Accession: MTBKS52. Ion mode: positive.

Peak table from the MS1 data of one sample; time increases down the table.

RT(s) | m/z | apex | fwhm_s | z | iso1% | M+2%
1093 | 276.898 | 2.7e1 | 7 | - | - | -
1093 | 412.799 | 8.1e0 | 2 | - | - | -
1094 | 112.017 | 1.5e1 | 4 | - | - | -
1094 | 420.799 | 8.1e0 | 6 | - | - | -
1094 | 112.527 | 2.0e0 | 5 | - | - | -
1095 | 131.933 | 8.1e0 | 4 | - | - | -
1095 | 239.890 | 8.1e0 | 4 | - | - | -
1096 | 263.875 | 3.4e1 | 4 | 1 | 23 | -
1096 | 311.862 | 5.0e0 | 5 | - | - | -
1096 | 341.853 | 4.1e0 | 4 | - | - | -
1096 | 436.748 | 2.0e0 | 4 | - | - | -
1097 | 115.967 | 2.1e1 | 7 | - | - | -
1097 | 146.990 | 4.1e0 | 4 | - | - | -
1097 | 125.467 | 2.0e0 | 4 | - | - | -
1097 | 101.963 | 7.9e0 | 4 | - | - | -
1097 | 369.756 | 3.0e0 | 2 | - | - | -
1098 | 149.960 | 1.0e1 | 5 | - | - | -
1098 | 103.958 | 4.1e0 | 3 | - | - | -
1099 | 193.924 | 1.5e1 | 6 | - | - | -
1099 | 108.966 | 9.1e0 | 5 | - | - | -
1099 | 100.968 | 4.1e0 | 4 | - | - | -
1099 | 476.739 | 4.1e0 | 5 | - | - | -
1099 | 114.400 | 2.0e0 | 7 | - | - | -
1099 | 169.977 | 1.2e1 | 5 | - | - | -
1099 | 153.950 | 9.1e0 | 4 | - | - | -
1099 | 406.788 | 8.1e0 | 5 | - | - | -
1100 | 287.891 | 3.2e1 | 5 | - | - | -
1100 | 263.869 | 3.1e1 | 9 | - | - | -
1100 | 262.871 | 1.7e1 | 5 | - | - | -
1100 | 318.812 | 1.1e1 | 2 | - | - | -
1100 | 509.709 | 6.1e0 | 4 | - | - | -
1101 | 117.934 | 2.3e1 | 4 | - | - | -
1101 | 149.955 | 1.1e1 | 5 | - | - | -
1101 | 141.849 | 3.9e0 | 5 | - | - | -
1102 | 267.892 | 3.8e0 | 4 | - | - | -
1102 | 112.966 | 1.5e1 | 3 | - | - | -
1102 | 172.001 | 9.2e0 | 5 | - | - | -
1102 | 183.983 | 8.1e0 | 3 | - | - | -
1102 | 124.959 | 5.1e0 | 6 | - | - | -
1102 | 292.882 | 3.0e0 | 3 | - | - | -
1103 | 100.511 | 1.0e1 | 7 | - | - | -
1103 | 129.955 | 1.0e1 | 5 | - | - | -
1103 | 100.929 | 4.1e0 | 3 | - | - | -
1103 | 135.942 | 1.6e1 | 5 | - | - | -
1103 | 318.798 | 1.0e1 | 3 | - | - | -
1103 | 127.970 | 6.1e0 | 4 | - | - | -
1103 | 142.572 | 3.0e0 | 5 | - | - | -
1103 | 190.993 | 2.0e0 | 5 | - | - | -
1104 | 131.978 | 1.0e1 | 4 | - | - | -
1104 | 712.577 | 3.0e0 | 3 | - | - | -
1104 | 470.822 | 5.1e0 | 4 | - | - | -
1105 | 121.973 | 2.0e0 | 7 | - | - | -
1105 | 388.779 | 2.0e0 | 3 | - | - | -
1106 | 156.968 | 1.3e1 | 6 | - | - | -
1106 | 712.577 | 3.0e0 | 3 | - | - | -
1106 | 179.068 | 3.0e0 | 3 | - | - | -
1107 | 117.940 | 2.2e1 | 5 | - | - | -
1107 | 118.943 | 1.9e1 | 3 | - | - | -
1107 | 512.827 | 1.4e1 | 6 | - | - | -
1107 | 100.018 | 3.0e0 | 3 | - | - | -
1108 | 159.967 | 3.5e1 | 15 | - | - | -
1108 | 144.984 | 9.1e0 | 7 | - | - | -
1108 | 141.901 | 4.1e0 | 5 | - | - | -
1108 | 111.972 | 2.5e1 | 4 | - | - | -
1108 | 135.948 | 1.6e1 | 5 | - | - | -
1108 | 313.885 | 4.1e0 | 4 | - | - | -
1109 | 110.021 | 1.1e1 | 4 | - | - | -
1109 | 114.966 | 2.0e1 | 6 | - | - | -
1109 | 184.985 | 1.6e1 | 6 | - | - | -
1109 | 156.965 | 1.3e1 | 5 | - | - | -
1109 | 180.964 | 2.0e0 | 4 | - | - | -
1110 | 363.794 | 1.6e1 | 7 | - | - | -
1110 | 146.937 | 1.5e1 | 6 | - | - | -
1110 | 195.912 | 7.1e0 | 4 | - | - | -
1110 | 115.978 | 9.2e0 | 4 | - | - | -
1110 | 239.893 | 5.1e0 | 7 | - | - | -
1111 | 236.941 | 8.1e0 | 4 | - | - | -
1111 | 163.939 | 1.3e1 | 5 | - | - | -
1111 | 193.928 | 1.0e1 | 8 | - | - | -
1111 | 482.710 | 4.1e0 | 4 | - | - | -
1112 | 112.962 | 9.7e0 | 4 | - | - | -
1112 | 131.976 | 8.1e0 | 5 | - | - | -
1112 | 155.001 | 1.7e1 | 4 | - | - | -
1113 | 137.963 | 6.2e0 | 6 | - | - | -
1114 | 183.990 | 3.0e0 | 4 | - | - | -
1114 | 110.018 | 3.0e0 | 5 | - | - | -
1114 | 420.789 | 3.0e0 | 3 | - | - | -
1115 | 270.888 | 4.1e0 | 5 | - | - | -
1115 | 107.954 | 1.4e1 | 3 | - | - | -
1115 | 158.008 | 8.1e0 | 3 | - | - | -
1116 | 391.286 | 3.0e0 | 4 | - | - | -
1116 | 146.942 | 1.8e1 | 6 | - | - | -
1116 | 156.971 | 1.4e1 | 8 | - | - | -
1116 | 262.866 | 8.5e0 | 4 | - | - | -
1116 | 110.018 | 3.0e0 | 5 | - | - | -
1117 | 408.794 | 2.1e1 | 6 | - | - | -
1117 | 281.069 | 3.0e0 | 5 | - | - | -
1117 | 570.681 | 2.0e0 | 4 | - | - | -
1117 | 107.951 | 1.8e1 | 4 | - | - | -
1117 | 115.961 | 5.1e0 | 4 | - | - | -
1118 | 195.915 | 5.1e0 | 4 | - | - | -
1119 | 126.967 | 1.3e1 | 4 | - | - | -
1119 | 116.955 | 5.1e0 | 10 | - | - | -
1120 | 149.031 | 4.1e0 | 3 | - | - | -
1120 | 420.788 | 8.0e0 | 4 | - | - | -
1121 | 303.896 | 1.2e1 | 4 | - | - | -
1121 | 125.969 | 4.1e0 | 5 | - | - | -
1122 | 139.963 | 2.9e1 | 4 | - | - | -
1122 | 241.889 | 2.2e1 | 8 | - | - | -
1122 | 155.976 | 6.1e0 | 5 | - | - | -
1123 | 108.959 | 3.0e0 | 7 | - | - | -
1123 | 135.950 | 2.8e1 | 12 | - | - | -
1123 | 156.971 | 1.4e1 | 4 | - | - | -
1124 | 139.969 | 3.3e1 | 6 | - | - | -
1124 | 512.812 | 6.1e0 | 5 | - | - | -
1124 | 112.960 | 9.1e0 | 10 | - | - | -
1124 | 126.963 | 5.3e0 | 4 | - | - | -
1125 | 142.962 | 3.1e1 | 5 | - | - | -
1125 | 235.868 | 1.4e1 | 3 | - | - | -
1125 | 111.035 | 5.1e0 | 6 | - | - | -
1126 | 306.893 | 3.0e0 | 4 | - | - | -
1126 | 114.971 | 1.8e1 | 7 | - | - | -
1126 | 100.936 | 1.3e1 | 4 | - | - | -
1126 | 146.936 | 1.1e1 | 4 | - | - | -
1127 | 106.994 | 4.1e0 | 4 | - | - | -
1128 | 186.959 | 3.8e1 | 6 | - | - | -
1128 | 117.937 | 3.3e1 | 22 | - | - | -
1128 | 451.783 | 3.0e0 | 3 | - | - | -
1128 | 139.024 | 3.0e0 | 5 | - | - | -
1129 | 154.966 | 1.1e1 | 6 | - | - | -
1129 | 144.965 | 6.1e0 | 4 | - | - | -
1129 | 197.908 | 2.0e0 | 4 | - | - | -
1130 | 115.974 | 7.2e0 | 7 | - | - | -
1130 | 184.986 | 9.3e0 | 4 | - | - | -
1130 | 137.966 | 6.1e0 | 6 | - | - | -
1130 | 110.959 | 2.0e0 | 2 | - | - | -
1131 | 139.964 | 3.1e1 | 8 | - | - | -
1131 | 125.970 | 5.7e0 | 4 | - | - | -
1131 | 408.788 | 1.5e1 | 4 | - | - | -
1131 | 102.091 | 5.1e0 | 3 | - | - | -
1132 | 141.002 | 5.1e0 | 5 | - | - | -
1133 | 142.966 | 3.1e1 | 9 | - | - | -
1133 | 303.901 | 1.1e1 | 5 | - | - | -
1133 | 241.884 | 1.8e1 | 5 | - | - | -
1133 | 101.964 | 8.1e0 | 6 | - | - | -
1133 | 235.877 | 6.1e0 | 8 | - | - | -
1134 | 105.959 | 8.1e0 | 4 | - | - | -
1134 | 149.952 | 7.1e0 | 10 | - | - | -
1134 | 147.957 | 3.1e0 | 4 | - | - | -
1135 | 114.974 | 1.5e1 | 6 | - | - | -
1135 | 112.954 | 5.1e0 | 4 | - | - | -
1137 | 146.942 | 2.0e1 | 6 | - | - | -
1137 | 125.955 | 3.0e0 | 6 | - | - | -
1138 | 512.834 | 5.1e0 | 3 | - | - | -
1138 | 115.941 | 2.0e0 | 4 | - | - | -
1139 | 149.032 | 4.1e0 | 4 | - | - | -
1139 | 146.935 | 1.8e1 | 4 | - | - | -
1140 | 246.873 | 1.3e1 | 4 | - | - | -
1140 | 451.782 | 4.1e0 | 5 | - | - | -
1140 | 281.052 | 3.0e0 | 4 | - | - | -
1141 | 154.967 | 8.1e0 | 5 | - | - | -
1141 | 112.959 | 5.1e0 | 5 | - | - | -
1141 | 139.963 | 2.1e1 | 5 | - | - | -
1141 | 137.962 | 7.1e0 | 4 | - | - | -
1142 | 163.940 | 2.5e1 | 4 | - | - | -
1142 | 235.869 | 1.0e1 | 4 | - | - | -
1143 | 115.967 | 1.0e1 | 4 | - | - | -
1143 | 160.982 | 6.1e0 | 3 | - | - | -
1144 | 235.873 | 7.1e0 | 4 | - | - | -
1144 | 508.712 | 5.1e0 | 3 | - | - | -
1144 | 185.989 | 6.1e0 | 4 | - | - | -
1145 | 158.004 | 5.1e0 | 5 | - | - | -
1145 | 276.893 | 4.1e0 | 4 | - | - | -
1145 | 107.950 | 1.7e1 | 4 | - | - | -
1145 | 184.988 | 7.1e0 | 4 | - | - | -
1145 | 136.949 | 6.1e0 | 3 | - | - | -
1146 | 102.093 | 7.9e0 | 4 | - | - | -
1146 | 111.973 | 5.1e0 | 4 | - | - | -
1146 | 111.029 | 5.1e0 | 5 | - | - | -
1147 | 186.959 | 2.9e1 | 8 | - | - | -
1147 | 258.887 | 2.9e1 | 3 | - | - | -
1147 | 100.932 | 1.1e1 | 2 | - | - | -
1147 | 451.773 | 4.1e0 | 4 | - | - | -
1147 | 163.942 | 1.9e1 | 7 | - | - | -
1148 | 135.947 | 3.7e1 | 13 | - | - | -
1148 | 143.963 | 3.2e1 | 6 | - | - | -
1149 | 276.904 | 6.1e0 | 2 | - | - | -
1149 | 105.939 | 3.0e0 | 5 | - | - | -
1150 | 156.970 | 5.1e0 | 5 | - | - | -
1152 | 246.863 | 9.1e0 | 6 | - | - | -
1152 | 124.961 | 2.0e0 | 4 | - | - | -
1153 | 146.941 | 2.3e1 | 9 | - | - | -
1153 | 156.975 | 8.1e0 | 3 | - | - | -
1153 | 112.964 | 6.1e0 | 4 | - | - | -
1154 | 143.965 | 3.8e1 | 6 | - | - | -
1154 | 182.967 | 1.3e1 | 7 | - | - | -
1154 | 116.947 | 5.1e0 | 5 | - | - | -
1154 | 141.001 | 4.1e0 | 6 | - | - | -
1154 | 134.993 | 2.0e0 | 4 | - | - | -
1155 | 235.877 | 7.1e0 | 6 | - | - | -
1156 | 102.089 | 5.4e0 | 5 | - | - | -
1156 | 273.882 | 2.0e0 | 5 | - | - | -
1156 | 156.965 | 5.1e0 | 3 | - | - | -
1157 | 186.963 | 3.2e1 | 14 | - | - | -
1158 | 154.970 | 1.3e1 | 4 | - | - | -
1159 | 273.882 | 2.0e0 | 5 | - | - | -
1159 | 135.949 | 3.3e1 | 8 | - | - | -
1159 | 107.955 | 1.9e1 | 8 | - | - | -
1160 | 156.976 | 6.1e0 | 5 | - | - | -
1160 | 159.963 | 1.3e1 | 3 | - | - | -
1160 | 115.951 | 5.1e0 | 4 | - | - | -
1160 | 251.899 | 2.0e0 | 7 | - | - | -
1161 | 235.872 | 8.1e0 | 4 | - | - | -
1162 | 100.956 | 3.8e0 | 4 | - | - | -
1163 | 262.871 | 1.5e1 | 3 | - | - | -
1163 | 111.971 | 7.1e0 | 6 | - | - | -
1164 | 391.792 | 5.1e0 | 4 | - | - | -
1164 | 159.966 | 1.1e1 | 3 | - | - | -
1164 | 102.095 | 9.1e0 | 4 | - | - | -
1164 | 140.994 | 7.1e0 | 4 | - | - | -
1166 | 236.944 | 5.1e0 | 5 | - | - | -
1166 | 276.899 | 6.1e0 | 5 | - | - | -
1167 | 100.940 | 6.0e0 | 5 | - | - | -
1168 | 163.944 | 1.4e1 | 4 | - | - | -
1168 | 130.024 | 3.0e0 | 2 | - | - | -
